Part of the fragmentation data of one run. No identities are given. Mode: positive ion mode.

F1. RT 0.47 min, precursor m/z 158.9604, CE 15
105.0993	95
116.9749	100
139.9482	90

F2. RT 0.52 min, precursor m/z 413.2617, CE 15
132.9045	43
206.9903	41
239.8253	39
243.8843	47
249.8315	45
250.8422	39
267.8472	57
283.8334	41
301.1372	100
312.8080	41
313.8138	53
317.2924	65
334.3370	53
413.2593	41

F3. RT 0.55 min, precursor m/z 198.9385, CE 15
110.9581	48
113.0072	39
114.9524	50
114.9587	27
124.9370	28
138.9690	86
140.9142	100
140.9526	55
144.9501	55
158.9239	45
163.9733	27
176.9023	41
184.9595	26
198.9359	33

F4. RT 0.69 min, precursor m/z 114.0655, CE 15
113.4138	15
114.0647	100

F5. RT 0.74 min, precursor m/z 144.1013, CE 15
102.0539	2
144.1011	100

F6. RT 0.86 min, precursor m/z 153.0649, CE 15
108.0467	54
110.0317	42
110.0690	44
112.0497	79
112.0617	31
120.0811	78
153.0616	100
153.0667	21

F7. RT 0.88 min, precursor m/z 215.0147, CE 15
100.0756	36
114.8780	43
118.8715	39
124.1035	79
129.1022	47
136.9310	86
142.9855	39
151.9570	47
158.0793	100
164.9947	38
176.0770	44
176.8903	42
195.1994	36
198.0444	43

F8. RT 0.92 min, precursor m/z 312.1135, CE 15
138.0538	41
151.0540	46
160.9722	38
163.9764	32
171.0966	34
178.9960	34
202.9898	41
206.9804	38
213.0445	46
231.0036	38
244.1697	36
267.0889	39
296.0709	100
312.1163	85

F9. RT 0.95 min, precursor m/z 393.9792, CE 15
101.9761	27
111.9596	22
127.9555	31
129.9701	42
131.9495	100
143.9883	20
145.9643	88
155.9522	30
157.9630	20
173.9592	38
201.9531	52
203.0006	23
248.0812	21
306.9739	18

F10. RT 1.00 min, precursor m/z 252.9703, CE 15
110.0723	100
119.0350	97
119.0598	40
135.0647	37
136.0624	39
137.9426	38
145.0478	55
146.0603	61
158.0872	69
162.0762	58
163.0764	60
179.0700	39
191.0698	39
192.0083	46

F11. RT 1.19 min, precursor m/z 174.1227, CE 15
110.9753	19
111.9678	33
111.9787	25
118.9187	52
130.0644	100
131.0831	24
134.0605	37
138.9711	33
146.0967	25
148.1136	23
150.0544	43
156.9718	28
159.0518	34
174.1196	92

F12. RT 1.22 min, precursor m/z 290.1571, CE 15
108.9696	71
110.9736	78
111.0410	76
112.0371	100
128.0688	75
135.9961	84
141.9343	87
162.9953	58
169.0157	58
173.9699	53
175.1160	56
186.9883	53
188.8336	64
190.8493	71

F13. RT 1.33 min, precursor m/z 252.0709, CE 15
119.0356	21
121.0496	22
132.9049	35
135.0671	36
136.0595	34
137.0430	35
138.0555	19
145.9904	25
148.0623	35
162.0756	100
188.0497	45
191.1151	21
192.1365	23
252.0717	27

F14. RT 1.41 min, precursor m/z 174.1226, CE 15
103.0535	16
108.9622	13
113.9627	10
116.8579	12
117.0576	17
117.9033	11
121.0230	16
125.0709	11
129.9379	15
135.8987	24
142.0229	24
144.0749	10
146.0596	12
174.1229	100

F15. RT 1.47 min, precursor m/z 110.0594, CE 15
110.0575	100

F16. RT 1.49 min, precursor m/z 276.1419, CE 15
103.0408	36
109.8741	30
144.1016	94
145.1033	45
147.9287	35
178.9112	38
182.8629	36
187.9946	48
199.0596	55
201.0472	75
221.8779	70
243.1510	31
271.0871	31
276.1398	100

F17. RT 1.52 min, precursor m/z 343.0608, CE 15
112.9546	47
122.0469	44
124.0738	50
141.0999	44
167.0293	77
167.0902	42
176.0002	68
183.0235	44
185.0533	77
199.0728	100
237.9984	56
285.3456	90
287.8536	50
300.8528	48

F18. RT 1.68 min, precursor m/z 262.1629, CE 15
104.0522	4
129.0774	7
132.0443	6
144.1009	66
145.0469	10
145.1033	6
151.9220	4
185.0779	5
204.1156	6
204.1213	6
217.1349	4
253.2284	4
253.8196	3
262.1627	100

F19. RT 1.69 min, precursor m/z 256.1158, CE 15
144.0342	20
144.1022	26
150.1873	16
162.0898	22
164.9853	25
167.9177	18
168.1215	36
194.9623	18
195.0303	17
196.1155	100
197.1196	22
229.0054	16
238.0641	22
238.1382	29

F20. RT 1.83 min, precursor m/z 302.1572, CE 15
101.0588	22
110.0705	21
113.0592	100
123.0802	31
129.0543	94
139.0200	62
141.0531	33
144.1003	64
167.0022	22
167.0159	25
197.0797	44
198.0843	23
225.0725	47
302.1565	88

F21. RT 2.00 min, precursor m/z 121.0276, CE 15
103.0517	68
103.0554	66
104.0565	100
111.0416	49
119.0734	46
121.0283	81

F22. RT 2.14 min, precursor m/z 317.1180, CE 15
101.0221	8
111.0802	29
121.0635	29
139.0750	100
140.0779	14
143.0707	19
144.1011	39
157.0851	69
165.0704	7
178.7807	6
195.0902	17
206.0844	8
212.0721	6
241.1072	11

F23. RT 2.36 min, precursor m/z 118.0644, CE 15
103.0518	16
107.0135	14
110.1205	10
114.9406	15
115.8548	21
116.0548	18
118.0644	100

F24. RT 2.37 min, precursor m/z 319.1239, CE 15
147.0816	47
178.0657	48
185.0193	48
189.9966	78
213.9656	60
223.1405	47
231.1084	100
234.0179	50
237.0891	44
241.0704	50
241.1448	53
257.1279	56
301.1129	76
319.1204	95

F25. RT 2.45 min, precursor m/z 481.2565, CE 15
183.9561	1
307.1514	1
481.2572	100

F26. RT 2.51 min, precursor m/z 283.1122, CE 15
106.0627	66
107.0502	94
121.0842	68
126.0915	56
131.0864	73
156.0123	55
172.0074	60
175.0742	54
176.1057	74
182.0839	74
184.0526	58
194.1178	100
201.0346	48
201.1100	48

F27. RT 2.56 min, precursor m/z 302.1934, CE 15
134.0675	9
141.0927	10
144.1007	10
145.0996	10
156.0788	11
175.0737	7
180.0007	9
201.0068	7
203.0738	11
233.0849	8
243.1183	18
264.0302	9
287.1357	9
302.1940	100

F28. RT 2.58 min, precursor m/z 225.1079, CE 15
107.0856	38
115.0526	45
116.0580	44
129.8490	52
131.0841	47
150.8687	35
158.0875	59
167.0759	36
174.7941	39
193.0167	34
193.9161	62
213.2704	34
219.2002	85
225.1087	100

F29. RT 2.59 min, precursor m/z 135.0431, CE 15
102.8550	17
103.0530	19
107.0446	5
108.0559	8
120.8346	6
135.0423	100

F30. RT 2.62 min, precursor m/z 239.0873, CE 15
130.0623	96
136.1082	39
144.0793	88
154.0642	72
166.0622	62
167.0697	62
167.0744	48
168.0793	63
169.0496	50
181.0862	58
184.0757	91
196.0723	100
212.0681	42
212.1131	54

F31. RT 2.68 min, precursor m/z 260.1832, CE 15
127.0049	46
129.0669	68
131.0738	48
141.0739	48
144.0424	39
145.0518	44
148.9087	46
160.0736	74
160.0782	100
160.9684	51
177.0936	43
199.7829	39
200.0882	44
203.1062	49

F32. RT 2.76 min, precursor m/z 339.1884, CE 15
115.0548	91
119.0189	55
122.9904	41
134.0029	42
151.0716	80
178.9750	40
183.0873	48
188.0722	51
193.0809	100
213.1207	46
214.0789	42
230.1154	40
255.9478	46
259.0943	82

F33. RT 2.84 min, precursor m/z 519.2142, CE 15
136.9944	6
137.9142	5
181.0626	6
199.0198	44
309.9589	6
325.1458	5
340.9422	7
343.1842	60
344.1861	13
344.1951	8
442.7985	5
484.8968	8
492.1291	6
519.2141	100

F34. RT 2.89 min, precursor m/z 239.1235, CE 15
113.0304	50
115.0564	44
121.1024	39
128.0622	91
131.0852	44
133.0550	55
135.0396	100
150.1015	41
152.9133	44
153.0673	77
160.9898	44
164.0490	45
168.0825	65
170.0750	68

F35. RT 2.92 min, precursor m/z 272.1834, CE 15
106.0739	6
108.0432	8
121.0302	6
131.0493	5
144.1006	23
154.9904	5
160.9919	5
165.1014	7
170.0942	7
213.1094	47
217.9296	8
218.0406	5
270.0982	6
272.1833	100

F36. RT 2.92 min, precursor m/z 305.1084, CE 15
147.9843	22
151.0023	32
155.0175	22
163.0062	31
166.0867	37
177.0213	43
180.0987	35
189.0777	20
206.0809	38
206.8160	22
223.0965	24
231.0737	30
249.0409	44
305.1101	100

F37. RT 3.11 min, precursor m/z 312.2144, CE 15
100.0757	29
105.0696	29
107.0839	64
127.9886	31
144.1011	39
145.9896	30
149.0601	31
156.1367	100
162.1129	33
175.0220	36
211.0194	34
235.9010	41
275.7461	56
312.2161	55

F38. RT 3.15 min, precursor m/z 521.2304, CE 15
169.0647	100
188.0427	42
228.1627	48
252.0058	48
257.9840	43
258.0396	100
289.0973	48
313.1803	62
346.2045	54
347.2147	43
352.1105	43
359.0006	64
383.1807	43
492.2022	61

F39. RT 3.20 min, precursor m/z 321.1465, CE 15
103.0520	28
107.0723	27
149.0955	27
149.9735	30
158.1105	36
158.9268	44
172.9933	43
189.0187	47
203.0864	27
241.1310	36
257.1302	34
281.0640	35
302.9339	51
321.1460	100

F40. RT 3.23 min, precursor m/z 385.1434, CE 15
119.0840	13
136.9330	12
144.0541	12
146.0710	15
180.0760	17
183.0268	12
198.0107	15
203.0739	11
211.1242	95
211.1312	100
239.0699	12
267.0724	23
345.2022	11
368.8166	12

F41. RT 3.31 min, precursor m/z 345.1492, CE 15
120.8681	1
131.0512	1
136.0624	1
158.9339	1
187.0405	1
196.9050	1
203.0397	1
213.1146	1
228.2437	1
229.1476	1
241.9415	1
242.8436	1
318.1651	1
345.1484	100

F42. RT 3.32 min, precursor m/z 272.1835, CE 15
109.0636	71
111.9850	55
132.9066	61
154.1194	74
159.0453	61
185.1052	69
187.0731	63
208.0962	60
209.9963	76
213.1083	97
217.0142	56
226.0921	68
239.1456	58
257.2359	100

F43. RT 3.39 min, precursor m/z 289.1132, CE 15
110.0605	44
116.9986	71
131.0466	83
142.9281	46
160.0501	100
169.0655	52
189.9633	47
199.0387	43
203.0710	42
211.8739	43
215.0019	67
233.7848	80
243.9161	44
289.1114	45

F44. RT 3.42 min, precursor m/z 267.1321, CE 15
119.0482	69
123.0414	51
127.0863	71
131.0843	94
132.9008	100
133.0658	64
152.0713	60
173.0965	53
175.0728	47
190.0852	87
193.0963	49
203.0758	82
210.8788	49
228.1017	49

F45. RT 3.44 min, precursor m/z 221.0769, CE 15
105.0134	76
131.0879	52
132.0240	64
134.8957	52
134.9730	58
137.9765	52
143.9661	66
159.0794	53
172.1241	76
175.0322	52
186.9998	59
191.0362	74
198.2103	100
213.1920	97

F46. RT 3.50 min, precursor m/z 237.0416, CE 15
107.0857	75
118.9169	27
128.0621	53
132.9046	100
133.9131	58
150.9120	33
165.0708	44
170.1035	35
173.0620	38
176.0618	42
177.9998	33
181.0865	32
195.9096	34
196.9129	35

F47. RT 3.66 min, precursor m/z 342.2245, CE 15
105.0685	16
119.0834	24
121.1003	27
123.0802	27
135.1137	23
139.1104	26
144.1027	14
145.0974	29
153.1241	14
163.1087	25
179.0868	12
181.1254	14
197.0216	12
342.2242	100

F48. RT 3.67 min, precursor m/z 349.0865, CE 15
108.9569	60
119.0468	39
130.0621	46
131.0840	46
144.0854	62
171.0429	77
199.9067	87
211.2198	62
216.9779	60
217.1666	100
237.0420	41
246.0667	39
254.1961	44
333.1995	43

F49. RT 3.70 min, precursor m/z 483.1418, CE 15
307.1125	100
308.1174	14

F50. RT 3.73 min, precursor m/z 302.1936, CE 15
112.0498	21
124.0332	20
143.0157	20
144.1008	100
162.0905	18
165.0867	20
175.0802	57
193.0537	30
198.0875	21
209.8714	24
227.1167	22
229.0994	19
288.0732	20
302.1948	95

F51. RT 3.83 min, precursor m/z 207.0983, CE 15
103.0531	73
115.0539	12
130.0651	11
131.0475	100
131.0508	39
132.0524	26
132.9041	30
138.9655	17
148.9835	15
162.0898	12
166.0628	31
166.9534	12
189.0937	19
192.0916	12

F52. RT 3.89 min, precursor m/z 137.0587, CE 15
137.0972	100

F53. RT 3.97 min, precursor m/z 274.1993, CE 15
105.0330	81
112.9906	45
120.9453	51
128.0630	34
131.9662	26
149.9741	100
150.9144	61
151.9200	62
153.0168	42
154.9795	26
172.0867	27
189.1021	32
217.9690	48
257.1179	34

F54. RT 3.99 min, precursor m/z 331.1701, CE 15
130.0668	8
188.1972	13
198.0916	10
222.0922	10
227.1211	9
247.8768	14
259.0463	9
273.1670	9
277.8934	8
279.6903	9
283.1878	13
288.0371	8
310.7784	9
331.1691	100

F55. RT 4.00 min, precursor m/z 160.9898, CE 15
103.0525	100
115.0559	96
119.6654	77
129.2835	71
130.9551	54

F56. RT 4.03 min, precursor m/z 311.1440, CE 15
129.0719	73
159.0081	71
169.0956	59
174.0961	67
197.0905	60
201.1246	58
209.0834	90
210.8684	69
210.8744	82
211.8704	100
216.0600	83
233.8558	73
272.9822	73
274.0549	77

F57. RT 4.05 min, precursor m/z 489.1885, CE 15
158.1826	4
184.9957	5
185.1074	5
238.8929	5
272.1198	5
313.1585	100
314.1646	7
315.1646	9
428.4502	5
489.1864	28

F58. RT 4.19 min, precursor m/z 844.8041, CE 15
129.1003	72
183.1473	58
211.1429	99
361.1252	58
526.2143	59
628.2010	59
666.0913	56
689.3027	64
718.1202	67
738.5533	67
759.8655	100
800.0928	57
808.0354	87
827.0958	78

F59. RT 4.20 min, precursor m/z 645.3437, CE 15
146.8451	54
166.0818	63
233.9848	71
238.8971	65
248.9584	65
253.2006	65
342.1386	100
368.0772	60
403.9309	95
436.9639	62
444.0234	60
528.8006	81
640.6750	75
641.3502	65

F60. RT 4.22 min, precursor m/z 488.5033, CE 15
141.0173	42
207.1712	54
227.1156	100
235.1645	41
252.7969	68
255.1100	62
257.0096	45
268.1295	58
269.1235	98
312.1990	66
313.1031	39
313.1617	47
361.1434	51
414.0818	40

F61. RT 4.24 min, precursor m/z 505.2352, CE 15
174.0746	3
185.0401	12
252.8860	2
263.8565	2
265.1222	2
284.7308	2
300.9979	2
314.7779	2
315.9344	2
343.1848	14
344.1860	2
444.2331	2
449.1277	1
505.2361	100

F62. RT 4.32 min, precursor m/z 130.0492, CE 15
101.0028	49
101.0377	53
103.0514	50
103.0568	35
110.8808	40
112.0981	44
113.1552	51
113.8523	42
114.9660	100
116.8545	86
119.8527	51
119.9421	40
126.0035	42
128.0592	49

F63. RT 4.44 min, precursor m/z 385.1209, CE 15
105.0696	31
107.0834	66
110.1017	27
110.9720	35
117.0695	25
119.0840	100
122.0965	31
133.0986	45
135.1151	62
152.1121	52
175.1467	41
245.0498	44
259.9888	42
288.0095	35

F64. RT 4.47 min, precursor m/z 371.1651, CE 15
155.0608	74
175.0747	66
175.9704	56
177.0563	66
194.1211	72
195.0985	96
213.0685	70
214.9969	58
230.0718	58
231.0244	62
244.8158	66
254.1370	64
274.9261	100
293.1022	62

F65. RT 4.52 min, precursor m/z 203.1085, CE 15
111.0340	40
112.8413	38
124.0505	81
129.0728	100
137.0637	62
137.1012	44
146.9676	58
147.0671	65
155.0841	94
166.0356	62
177.0389	79
185.9416	60
186.9041	67
194.9991	48

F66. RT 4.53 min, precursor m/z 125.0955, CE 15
112.6776	100

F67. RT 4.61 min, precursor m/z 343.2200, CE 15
105.0711	69
107.0874	35
115.0517	38
135.1163	53
141.0137	48
144.1047	45
155.9416	36
173.1339	45
196.0577	36
222.1277	38
244.9300	36
264.0134	33
287.0720	35
343.2190	100

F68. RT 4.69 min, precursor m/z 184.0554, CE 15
117.0686	63
170.0829	100

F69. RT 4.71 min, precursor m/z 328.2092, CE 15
109.1318	23
145.1043	27
149.0928	23
157.0655	22
183.9090	29
190.9301	32
209.8711	100
210.8809	28
227.8814	21
231.8274	27
268.3300	35
301.9842	27
315.7657	28
328.2051	55

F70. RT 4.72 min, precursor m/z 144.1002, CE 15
113.1535	41
115.0528	41
129.0662	25
144.1022	100

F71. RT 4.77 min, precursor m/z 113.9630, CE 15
113.0200	100

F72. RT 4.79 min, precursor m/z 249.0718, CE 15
114.0632	16
126.8775	17
132.9033	100
148.9999	23
149.9038	97
150.9139	33
166.1706	23
167.9163	49
175.0384	20
179.1124	20
185.9268	31
190.9291	48
203.0333	16
214.0334	22

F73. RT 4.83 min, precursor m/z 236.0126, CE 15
132.8749	23
132.9036	45
133.9115	100
134.9023	28
136.9301	29
137.0897	36
139.8899	23
140.8843	25
149.9064	45
150.9126	53
151.9186	48
159.0788	28
185.1438	24
211.1627	30

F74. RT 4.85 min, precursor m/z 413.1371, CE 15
141.1795	24
149.1331	33
178.2196	27
237.1082	100
263.1947	31
285.0756	28
306.7713	27
310.8783	23
348.7852	28
351.9675	29
365.6903	35
378.7935	25
391.0798	31
410.2224	25

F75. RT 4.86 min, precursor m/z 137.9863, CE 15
121.0109	100

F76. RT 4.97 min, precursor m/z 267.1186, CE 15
122.0699	60
148.9160	42
157.0462	97
158.1033	100
180.1717	42
207.0882	88
208.8642	42
216.0344	49
219.0937	42
225.1618	62
241.1038	43
252.0626	43
259.0241	38
267.1187	75

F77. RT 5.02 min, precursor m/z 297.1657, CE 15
110.0965	60
131.9637	44
132.9059	60
134.1039	58
144.0997	49
149.1317	95
150.9172	67
155.8622	40
156.0835	44
188.0770	60
191.0565	100
194.9059	84
197.0798	58
223.9251	51

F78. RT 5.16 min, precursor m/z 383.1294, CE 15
105.0688	10
107.0478	28
108.0524	6
133.0613	6
133.0652	6
133.0995	7
146.0752	6
147.0431	19
151.0357	15
151.0407	10
161.0951	100
162.0978	9
189.0893	44
207.0998	11

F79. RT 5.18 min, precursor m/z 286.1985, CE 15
139.8580	24
144.0995	40
166.9026	21
172.9594	21
173.9956	54
183.9957	22
195.7643	24
218.9521	20
243.7526	32
250.8993	26
252.9748	20
264.0039	22
282.8071	20
286.2003	100

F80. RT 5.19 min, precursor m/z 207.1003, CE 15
109.9590	39
111.0445	80
119.0856	44
133.0632	84
147.0915	52
149.0221	32
149.9075	94
150.9118	100
150.9193	48
151.8972	92
153.9772	62
167.0829	62
180.0804	40
194.0690	58

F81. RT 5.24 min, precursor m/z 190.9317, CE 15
114.0879	100
118.0715	22
131.0715	33
132.9040	22
146.0122	45

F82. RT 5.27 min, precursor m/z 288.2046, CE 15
111.8901	24
129.0774	21
144.0987	58
144.1056	32
145.1035	91
175.1153	22
175.1489	42
179.1120	36
200.0842	36
202.0873	36
210.0976	30
210.1388	34
228.1286	100
245.7472	34

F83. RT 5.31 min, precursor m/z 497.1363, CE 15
179.0343	8
183.2357	8
203.9909	12
204.2217	13
219.1287	7
239.2190	7
303.9803	7
321.1056	100
321.9522	9
322.1074	11
322.1143	15
327.0759	11
369.6978	11
392.3834	8

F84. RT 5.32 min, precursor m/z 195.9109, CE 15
110.0730	34
112.9813	27
113.9627	100
114.9557	28
114.9765	28
115.0544	61
115.9630	59
128.0600	47
153.0196	27
155.0299	29
160.9649	35
166.0733	43
170.1027	45
180.9169	34

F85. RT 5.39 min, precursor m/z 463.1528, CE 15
143.9013	4
287.1237	82
288.1268	16
463.1533	100

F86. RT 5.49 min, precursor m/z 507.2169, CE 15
145.0988	9
147.0433	100
159.0778	11
161.0618	12
173.0582	12
199.0734	9
235.1115	10
239.1036	14
277.1549	9
295.1670	25
313.1756	64
314.1791	30
489.2066	9
507.2201	25

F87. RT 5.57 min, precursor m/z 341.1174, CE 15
110.1068	28
138.0528	37
148.0874	38
151.0541	25
157.8936	25
166.0032	28
184.0400	36
185.1317	35
187.0760	31
197.1351	25
258.9051	42
273.1661	100
283.0913	36
307.1671	34

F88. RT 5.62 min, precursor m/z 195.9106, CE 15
110.9719	41
112.1412	46
113.9607	41
115.0536	54
118.9187	51
129.0675	72
129.9599	49
132.9019	49
136.9320	100
152.0607	95
156.9629	56
165.0694	54
172.0591	72
178.0464	51

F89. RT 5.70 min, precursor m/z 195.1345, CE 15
107.0843	31
122.0349	100
125.0438	31
135.0375	35
135.0461	96
141.0350	33
154.0748	52
161.0990	69
163.0219	38

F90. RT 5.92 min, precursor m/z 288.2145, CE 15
107.0827	20
129.0658	27
142.0098	25
143.0848	20
144.1005	31
146.0656	28
146.9882	29
153.0382	32
157.8953	25
161.0602	21
223.1448	27
233.0082	21
271.1040	32
288.2125	100

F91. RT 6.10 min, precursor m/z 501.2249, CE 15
175.1088	31
219.0667	45
244.2947	34
261.0401	27
279.0475	70
287.1395	34
299.1920	29
325.1734	68
325.1862	39
325.1968	100
355.1592	27
366.2302	28
406.1772	32
501.2215	31

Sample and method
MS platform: Waters SYNAPT G2-S
